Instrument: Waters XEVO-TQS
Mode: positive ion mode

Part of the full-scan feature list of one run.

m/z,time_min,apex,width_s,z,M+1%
164.297,9.79,2.6e7,141,-,-
277.257,9.79,2.6e7,344,-,-
277.001,9.79,2.4e7,75,-,-
164.425,9.79,2.0e7,40,-,-
135.095,9.79,1.9e7,18,-,-
120.237,9.79,1.8e7,13,-,-
393.345,9.79,1.8e7,52,-,-
301.077,9.79,1.8e7,10,-,-
383.101,9.79,1.7e7,5,-,-
327.971,9.79,1.5e7,6,-,-
257.022,9.81,3.8e7,323,-,-
163.721,9.81,2.5e7,29,-,-
277.065,9.81,2.2e7,371,-,-
148.735,9.81,2.0e7,44,-,-
279.114,9.81,2.0e7,110,-,-
277.513,9.81,1.8e7,42,-,-
135.287,9.81,1.7e7,16,-,-
301.269,9.81,1.7e7,23,-,-
182.164,9.81,1.6e7,13,-,-
257.150,9.83,3.9e7,292,-,-
256.830,9.83,3.4e7,343,-,-
119.981,9.83,2.1e7,14,-,-
676.270,9.83,2.0e7,18,-,-
120.109,9.83,2.0e7,17,-,-
120.045,9.83,1.9e7,16,-,-
132.661,9.83,1.7e7,6,-,-
135.735,9.83,1.7e7,22,-,-
630.174,9.83,1.7e7,14,-,-
121.262,9.83,1.6e7,14,-,-
301.333,9.83,1.5e7,13,-,-
163.977,9.84,2.5e7,253,-,-
136.119,9.84,2.1e7,26,-,-
134.902,9.84,2.1e7,15,-,-
136.183,9.84,2.1e7,26,-,-
134.710,9.84,2.0e7,14,-,-
135.863,9.84,1.9e7,25,-,-
392.961,9.84,1.9e7,48,-,-
120.301,9.84,1.8e7,12,-,-
120.877,9.84,1.8e7,16,-,-
279.306,9.84,1.7e7,20,-,-
